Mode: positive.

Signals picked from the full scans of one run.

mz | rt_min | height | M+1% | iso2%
139.003 | 1.73 | 1.6e1 | - | -
117.940 | 1.73 | 1.4e1 | - | -
148.059 | 1.75 | 1.3e1 | - | -
166.058 | 1.77 | 4.0e1 | - | -
348.050 | 1.78 | 3.4e1 | - | -
113.965 | 1.78 | 2.0e1 | - | -
128.954 | 1.79 | 2.4e1 | - | -
121.067 | 1.80 | 3.2e1 | - | -
515.093 | 1.80 | 1.7e1 | - | -
148.062 | 1.80 | 1.6e1 | - | -
130.053 | 1.81 | 7.7e1 | - | -
385.060 | 1.81 | 6.0e1 | - | -
696.031 | 1.81 | 5.0e1 | - | -
538.086 | 1.82 | 4.5e1 | - | -
290.554 | 1.82 | 1.5e1 | - | -
186.957 | 1.82 | 1.4e1 | - | -
104.112 | 1.82 | 1.3e1 | - | -
635.145 | 1.84 | 1.9e1 | - | -
117.938 | 1.84 | 1.4e1 | - | -
416.990 | 1.86 | 1.9e1 | - | -
217.122 | 1.86 | 1.6e1 | - | -
298.553 | 1.88 | 4.3e1 | 22 | -
137.076 | 1.88 | 2.6e1 | - | -
270.146 | 1.88 | 1.9e1 | - | -
304.140 | 1.88 | 1.9e1 | - | -
355.057 | 1.89 | 8.2e1 | - | -
407.978 | 1.89 | 7.2e1 | - | -
241.146 | 1.89 | 6.9e1 | - | -
666.022 | 1.89 | 5.6e1 | - | -
152.056 | 1.89 | 3.9e1 | - | -
275.555 | 1.89 | 3.4e1 | - | -
221.089 | 1.89 | 2.9e1 | - | -
242.549 | 1.89 | 1.3e1 | - | -
219.128 | 1.89 | 3.8e1 | - | -
189.954 | 1.89 | 3.2e1 | - | -
217.951 | 1.89 | 2.6e1 | - | -
260.153 | 1.90 | 4.2e1 | - | -
170.041 | 1.92 | 4.7e1 | - | -
113.966 | 1.92 | 3.9e1 | - | -
142.055 | 1.92 | 2.1e1 | - | -
104.110 | 1.92 | 1.3e1 | - | -
169.014 | 1.93 | 4.9e1 | - | -
170.047 | 1.94 | 5.4e1 | - | -
322.073 | 1.94 | 1.9e1 | - | -
121.065 | 1.97 | 3.1e1 | - | -
588.078 | 1.98 | 2.9e1 | - | -
130.966 | 1.99 | 2.6e1 | - | -
158.001 | 1.99 | 1.6e1 | - | -
780.239 | 2.01 | 4.7e1 | - | -
258.138 | 2.03 | 3.9e1 | - | -
116.073 | 2.03 | 3.3e1 | - | -
193.125 | 2.04 | 1.8e1 | - | -
133.106 | 2.05 | 7.9e1 | - | -
137.050 | 2.05 | 1.7e1 | - | -
435.180 | 2.05 | 1.5e1 | - | -
186.071 | 2.06 | 2.8e1 | - | -
288.194 | 2.07 | 2.0e1 | - | -
239.098 | 2.08 | 3.9e1 | - | -
112.961 | 2.11 | 1.4e1 | - | -
334.143 | 2.12 | 8.4e1 | - | -
316.137 | 2.13 | 1.3e1 | - | -
335.140 | 2.14 | 1.3e1 | - | -
141.960 | 2.16 | 4.3e1 | - | -
128.952 | 2.16 | 3.2e1 | - | -
464.052 | 2.16 | 1.4e1 | - | -
478.072 | 2.17 | 5.2e1 | - | -
481.072 | 2.18 | 2.4e1 | - | -
574.091 | 2.18 | 2.0e1 | - | -
128.955 | 2.22 | 3.8e1 | - | -
568.086 | 2.22 | 3.1e1 | - | -
141.962 | 2.23 | 5.2e1 | - | -
203.132 | 2.26 | 7.5e1 | - | -
186.955 | 2.26 | 1.8e1 | - | -
351.088 | 2.27 | 5.4e1 | - | -
275.102 | 2.27 | 2.2e1 | - | -
296.114 | 2.28 | 3.8e1 | - | -
181.061 | 2.29 | 4.1e1 | - | -
141.053 | 2.29 | 1.8e1 | - | -
355.994 | 2.29 | 1.5e1 | - | -
490.096 | 2.29 | 1.4e1 | - | -
538.091 | 2.30 | 6.5e1 | - | -
186.961 | 2.30 | 1.9e1 | - | -
158.003 | 2.31 | 3.0e1 | - | -
206.046 | 2.31 | 2.3e1 | - | -
286.128 | 2.32 | 3.0e1 | - | -
331.180 | 2.33 | 2.5e1 | - | -
346.179 | 2.34 | 2.4e1 | - | -
130.009 | 2.34 | 1.4e1 | - | -
162.019 | 2.35 | 1.5e1 | - | -
374.086 | 2.36 | 5.5e1 | - | -
179.044 | 2.36 | 3.2e1 | - | -
139.037 | 2.36 | 2.4e1 | - | -
158.962 | 2.37 | 7.4e1 | - | -
215.136 | 2.37 | 4.2e1 | - | -
314.166 | 2.38 | 3.6e1 | - | -
166.090 | 2.38 | 1.3e1 | - | -
328.181 | 2.41 | 4.9e1 | - | -
171.031 | 2.41 | 2.1e1 | - | -
121.087 | 2.42 | 2.0e1 | - | -
321.078 | 2.43 | 4.4e1 | - | -
114.978 | 2.43 | 1.8e1 | - | -
362.166 | 2.44 | 1.8e1 | - | -
169.047 | 2.44 | 2.7e1 | - | -
138.055 | 2.45 | 2.0e1 | - | -
425.139 | 2.48 | 1.5e1 | - | -
116.077 | 2.49 | 3.3e1 | - | -
103.061 | 2.55 | 4.6e1 | 7 | -
107.055 | 2.55 | 2.6e1 | - | -
276.152 | 2.55 | 1.3e1 | - | -
745.307 | 2.56 | 2.8e1 | - | -
188.035 | 2.57 | 4.0e1 | - | -
344.064 | 2.59 | 4.9e1 | - | -
379.140 | 2.59 | 3.8e1 | - | -
137.062 | 2.59 | 3.3e1 | - | -
288.180 | 2.59 | 2.0e1 | - | -
374.185 | 2.59 | 1.8e1 | - | -
434.133 | 2.60 | 6.0e1 | - | -
186.957 | 2.60 | 2.1e1 | - | -
368.079 | 2.60 | 6.8e1 | - | -
221.072 | 2.61 | 2.7e1 | - | -
317.168 | 2.63 | 3.9e1 | - | -
332.175 | 2.63 | 2.5e1 | - | -
228.127 | 2.63 | 2.2e1 | - | -
369.981 | 2.64 | 7.6e1 | - | -
111.021 | 2.64 | 1.5e1 | - | -
252.068 | 2.65 | 2.1e1 | - | -
249.117 | 2.66 | 5.1e1 | - | -
155.032 | 2.66 | 4.7e1 | - | -
186.953 | 2.66 | 2.3e1 | - | -
157.130 | 2.66 | 2.2e1 | - | -
123.045 | 2.66 | 2.5e1 | - | -
165.055 | 2.67 | 1.8e1 | - | -
308.078 | 2.71 | 6.7e1 | - | -
173.128 | 2.72 | 5.2e1 | - | -
132.105 | 2.73 | 1.8e1 | - | -
201.119 | 2.74 | 3.8e1 | - | -
186.958 | 2.74 | 2.1e1 | - | -
120.082 | 2.74 | 1.6e1 | - | -
116.077 | 2.74 | 1.3e1 | - | -
130.969 | 2.75 | 5.6e1 | - | -
516.199 | 2.76 | 3.5e1 | - | -
158.084 | 2.76 | 2.2e1 | - | -
246.137 | 2.77 | 5.6e1 | - | -
158.960 | 2.77 | 8.6e1 | - | -
158.080 | 2.77 | 2.1e1 | - | -
308.075 | 2.78 | 5.7e1 | - | -
243.126 | 2.78 | 4.3e1 | - | -
159.025 | 2.78 | 2.6e1 | - | -
185.125 | 2.78 | 1.8e1 | - | -
260.154 | 2.79 | 7.7e1 | - | -
130.971 | 2.79 | 3.4e1 | - | -
288.185 | 2.79 | 1.5e1 | - | -
158.000 | 2.82 | 2.9e1 | - | -
130.014 | 2.82 | 1.5e1 | - | -
219.044 | 2.84 | 8.7e1 | - | -
132.105 | 2.85 | 5.2e1 | - | -
141.960 | 2.88 | 3.7e1 | - | -
128.953 | 2.88 | 3.3e1 | - | -
143.117 | 2.88 | 2.9e1 | - | -
599.141 | 2.89 | 1.7e1 | - | -
363.147 | 2.90 | 8.0e1 | - | -
247.123 | 2.92 | 4.9e1 | - | -
350.049 | 2.93 | 4.5e1 | - | -
135.102 | 2.93 | 4.7e1 | - | -
342.199 | 2.93 | 4.6e1 | 32 | -
168.065 | 2.93 | 3.2e1 | - | -
235.055 | 2.98 | 4.1e1 | - | -
111.023 | 2.98 | 2.0e1 | - | -
111.988 | 2.99 | 1.5e1 | - | -
158.002 | 2.99 | 3.0e1 | - | -
461.208 | 2.99 | 1.4e1 | - | -
130.012 | 2.99 | 1.3e1 | - | -
298.085 | 3.03 | 6.7e1 | - | -
584.170 | 3.05 | 4.8e1 | - | -
186.951 | 3.05 | 2.1e1 | - | -
326.189 | 3.07 | 1.3e1 | - | -
111.021 | 3.08 | 1.7e1 | - | -
916.170 | 3.08 | 1.3e1 | - | -
116.077 | 3.09 | 2.0e1 | - | -
102.017 | 3.09 | 1.7e1 | - | -
116.074 | 3.13 | 2.1e1 | - | -
230.153 | 3.13 | 1.6e1 | - | -
130.970 | 3.15 | 5.1e1 | - | -
158.962 | 3.15 | 8.4e1 | - | -
130.011 | 3.15 | 1.9e1 | - | -
209.086 | 3.19 | 2.5e1 | - | -
146.060 | 3.20 | 6.4e1 | - | -
141.963 | 3.20 | 4.7e1 | - | -
192.064 | 3.20 | 2.5e1 | - | -
406.111 | 3.22 | 6.8e1 | - | -
353.068 | 3.22 | 5.4e1 | - | -
483.017 | 3.22 | 5.3e1 | - | -
231.054 | 3.22 | 3.3e1 | - | -
443.002 | 3.22 | 2.2e1 | - | -
373.219 | 3.22 | 1.9e1 | - | -
113.065 | 3.23 | 1.6e1 | - | -
295.156 | 3.24 | 3.2e1 | - | -
141.959 | 3.27 | 3.2e1 | - | -
265.138 | 3.27 | 2.3e1 | - | -
113.968 | 3.28 | 5.8e1 | - | -
186.954 | 3.28 | 1.8e1 | - | -
743.140 | 3.29 | 1.7e1 | - | -
494.136 | 3.30 | 4.3e1 | - | -
277.109 | 3.31 | 5.3e1 | - | -
374.205 | 3.31 | 4.2e1 | - | -
158.003 | 3.31 | 3.3e1 | - | -
102.018 | 3.31 | 1.4e1 | - | -
283.167 | 3.33 | 1.8e1 | - | -
259.103 | 3.33 | 1.8e1 | - | -
757.147 | 3.34 | 6.8e1 | - | -
265.143 | 3.34 | 5.6e1 | - | -
442.100 | 3.35 | 1.7e1 | - | -
191.140 | 3.36 | 1.4e1 | - | -
581.102 | 3.37 | 4.3e1 | - | -
145.088 | 3.37 | 2.4e1 | - | -
114.095 | 3.38 | 2.7e1 | - | -
599.125 | 3.39 | 8.0e1 | 26 | -
141.960 | 3.39 | 3.2e1 | - | -
599.118 | 3.40 | 6.8e1 | 30 | -
128.954 | 3.40 | 4.8e1 | - | -
552.217 | 3.40 | 3.7e1 | - | -
341.117 | 3.42 | 4.1e1 | - | -
130.010 | 3.42 | 1.7e1 | - | -
259.101 | 3.44 | 2.7e1 | - | -
111.986 | 3.45 | 1.4e1 | - | -
693.034 | 3.48 | 2.2e1 | 54 | -
583.122 | 3.48 | 2.3e1 | - | -
374.210 | 3.49 | 5.0e1 | - | -
344.159 | 3.49 | 2.5e1 | - | -
279.122 | 3.49 | 1.7e1 | - | -
158.962 | 3.50 | 8.3e1 | - | -
141.962 | 3.52 | 3.9e1 | - | -
158.003 | 3.52 | 3.1e1 | - | -
213.111 | 3.53 | 1.7e1 | - | -
263.137 | 3.53 | 1.6e1 | - | -
236.084 | 3.53 | 1.6e1 | - | -
117.093 | 3.54 | 4.9e1 | - | -
376.144 | 3.54 | 1.6e1 | - | -
436.147 | 3.57 | 8.5e1 | - | -
186.957 | 3.57 | 2.1e1 | - | -
102.019 | 3.57 | 1.5e1 | - | -
186.952 | 3.58 | 2.5e1 | - | -
377.152 | 3.58 | 2.0e1 | - | -
724.002 | 3.59 | 2.8e1 | - | -
1185.160 | 3.59 | 1.9e1 | - | -
1214.098 | 3.60 | 8.5e1 | - | -
634.007 | 3.60 | 5.1e1 | - | -
597.108 | 3.60 | 4.9e1 | - | -
1217.109 | 3.60 | 2.9e1 | - | -
1184.177 | 3.60 | 1.8e1 | - | -
693.021 | 3.61 | 5.8e1 | - | -
680.011 | 3.61 | 4.2e1 | - | -
436.152 | 3.63 | 8.5e1 | - | -
438.156 | 3.63 | 7.5e1 | - | -
158.001 | 3.64 | 3.3e1 | - | -
369.099 | 3.64 | 2.2e1 | - | -
727.139 | 3.65 | 4.6e1 | - | -
102.020 | 3.65 | 1.5e1 | - | -
565.117 | 3.66 | 2.5e1 | - | -
452.137 | 3.67 | 3.6e1 | - | -
147.044 | 3.70 | 5.6e1 | - | -
263.132 | 3.70 | 4.8e1 | - | -
255.116 | 3.70 | 3.0e1 | - | -
616.219 | 3.71 | 3.8e1 | - | -
437.173 | 3.72 | 7.7e1 | - | -
102.014 | 3.73 | 1.3e1 | - | -
158.006 | 3.74 | 3.2e1 | - | -
130.969 | 3.75 | 4.7e1 | - | -
111.023 | 3.75 | 2.7e1 | - | -
452.146 | 3.76 | 4.7e1 | - | -
680.018 | 3.78 | 5.2e1 | - | -
603.089 | 3.79 | 7.6e1 | - | -
607.559 | 3.79 | 7.4e1 | - | -
1185.159 | 3.79 | 3.9e1 | - | -
1218.102 | 3.79 | 2.4e1 | - | -
332.202 | 3.79 | 2.4e1 | - | -
406.138 | 3.80 | 7.5e1 | - | -
1794.160 | 3.80 | 5.2e1 | 119 | -
461.084 | 3.80 | 3.2e1 | - | -
586.453 | 3.80 | 3.2e1 | - | -
1773.227 | 3.80 | 2.9e1 | 97 | -
597.098 | 3.81 | 7.8e1 | - | -
1183.173 | 3.81 | 5.7e1 | - | -
675.041 | 3.81 | 3.1e1 | - | -
1797.204 | 3.81 | 2.6e1 | - | -
607.063 | 3.81 | 1.6e1 | - | -
338.528 | 3.81 | 3.4e1 | - | -
177.052 | 3.82 | 2.4e1 | - | -
102.015 | 3.82 | 1.4e1 | - | -
728.161 | 3.83 | 3.7e1 | - | -
186.954 | 3.83 | 2.3e1 | - | -
130.012 | 3.84 | 1.4e1 | - | -
683.026 | 3.85 | 2.0e1 | - | -
406.146 | 3.86 | 8.1e1 | - | -
603.080 | 3.86 | 8.1e1 | - | -
634.014 | 3.86 | 7.2e1 | - | -
581.833 | 3.86 | 3.2e1 | - | -
318.021 | 3.86 | 2.6e1 | - | -
1742.250 | 3.86 | 4.6e1 | - | -
302.196 | 3.86 | 3.9e1 | - | -
1186.141 | 3.86 | 1.3e1 | - | -
1199.109 | 3.87 | 4.9e1 | - | -
225.140 | 3.87 | 2.7e1 | - | -
601.061 | 3.87 | 2.5e1 | - | -
986.218 | 3.87 | 1.3e1 | - | -
567.308 | 3.88 | 5.1e1 | - | -
618.018 | 3.88 | 2.9e1 | - | -
567.774 | 3.89 | 3.8e1 | - | -
1185.102 | 3.89 | 2.1e1 | - | -
169.050 | 3.90 | 1.8e1 | - | -
151.112 | 3.91 | 1.4e1 | - | -
1175.210 | 3.92 | 3.2e1 | - | -
1277.100 | 3.92 | 4.3e1 | - | -
1244.162 | 3.92 | 3.4e1 | - | -
627.113 | 3.93 | 6.5e1 | - | -
611.698 | 3.93 | 6.1e1 | - | -
614.856 | 3.93 | 5.9e1 | - | -
667.037 | 3.93 | 5.3e1 | - | -
1245.144 | 3.93 | 3.7e1 | - | -
349.129 | 3.96 | 1.4e1 | - | -
758.161 | 3.97 | 4.5e1 | - | -
111.022 | 3.97 | 2.2e1 | - | -
111.025 | 3.98 | 2.7e1 | - | -
582.112 | 3.99 | 7.8e1 | - | -
113.967 | 3.99 | 4.4e1 | - | -
158.002 | 3.99 | 2.6e1 | - | -
130.968 | 4.00 | 4.4e1 | - | -
632.255 | 4.00 | 2.2e1 | - | -
355.049 | 4.01 | 5.4e1 | - | -
141.963 | 4.01 | 3.5e1 | - | -
207.130 | 4.02 | 4.5e1 | - | -
191.140 | 4.02 | 3.0e1 | - | -
155.072 | 4.03 | 1.9e1 | - | -
272.102 | 4.04 | 7.9e1 | - | -
592.062 | 4.04 | 5.0e1 | - | -
1151.163 | 4.04 | 4.4e1 | - | -
661.251 | 4.04 | 2.6e1 | - | -
452.199 | 4.05 | 6.7e1 | - | -
618.018 | 4.05 | 6.6e1 | - | -
664.024 | 4.05 | 5.0e1 | - | -
589.081 | 4.05 | 2.8e1 | - | -
565.680 | 4.06 | 6.9e1 | - | -
603.076 | 4.06 | 4.3e1 | - | -
445.087 | 4.07 | 5.2e1 | - | -
433.084 | 4.07 | 2.3e1 | - | -
728.153 | 4.08 | 4.6e1 | - | -
701.044 | 4.08 | 6.6e1 | - | -
339.494 | 4.08 | 4.4e1 | - | -
481.957 | 4.08 | 2.6e1 | - | -
503.154 | 4.08 | 1.9e1 | - | -
304.150 | 4.09 | 6.5e1 | - | -
422.041 | 4.09 | 3.4e1 | - | -
582.097 | 4.09 | 2.1e1 | - | -
596.121 | 4.09 | 1.7e1 | - | -
840.016 | 4.11 | 5.0e1 | - | -
610.210 | 4.11 | 4.9e1 | - | -
401.136 | 4.11 | 1.4e1 | - | -
773.129 | 4.14 | 8.3e1 | - | -
619.027 | 4.14 | 6.4e1 | - | -
1130.211 | 4.15 | 6.9e1 | - | -
310.023 | 4.15 | 2.6e1 | 19 | -
141.959 | 4.15 | 2.5e1 | - | -
970.131 | 4.15 | 1.3e1 | - | -
1182.099 | 4.16 | 8.5e1 | 93 | -
1693.290 | 4.16 | 5.4e1 | - | -
603.069 | 4.16 | 3.7e1 | - | -
620.039 | 4.16 | 1.8e1 | - | -
326.205 | 4.16 | 1.4e1 | - | -
592.561 | 4.17 | 3.5e1 | - | -
664.008 | 4.18 | 3.1e1 | - | -
159.102 | 4.19 | 5.9e1 | - | -
128.956 | 4.19 | 3.6e1 | - | -
141.964 | 4.19 | 2.8e1 | - | -
186.955 | 4.20 | 2.1e1 | - | -
757.149 | 4.21 | 5.0e1 | - | -
665.194 | 4.21 | 2.1e1 | - | -
158.961 | 4.24 | 7.7e1 | - | -
330.221 | 4.24 | 3.3e1 | - | -
158.001 | 4.24 | 3.0e1 | - | -
168.063 | 4.25 | 3.1e1 | - | -
332.099 | 4.26 | 4.8e1 | - | -
651.043 | 4.27 | 5.9e1 | - | -
633.065 | 4.27 | 4.4e1 | - | -
128.953 | 4.27 | 3.0e1 | - | -
653.030 | 4.27 | 1.5e1 | - | -
1213.167 | 4.28 | 4.5e1 | - | -
374.214 | 4.29 | 2.7e1 | - | -
341.114 | 4.29 | 2.1e1 | - | -
619.082 | 4.30 | 6.2e1 | - | -
636.197 | 4.30 | 5.7e1 | - | -
141.966 | 4.30 | 2.8e1 | - | -
648.522 | 4.30 | 1.7e1 | - | -
339.060 | 4.31 | 6.5e1 | - | -
577.105 | 4.32 | 3.0e1 | - | -
186.956 | 4.32 | 2.6e1 | - | -
338.061 | 4.32 | 2.2e1 | - | -
918.299 | 4.32 | 1.4e1 | - | -
518.178 | 4.32 | 1.3e1 | - | -
580.125 | 4.34 | 1.6e1 | - | -
815.153 | 4.35 | 3.2e1 | - | -
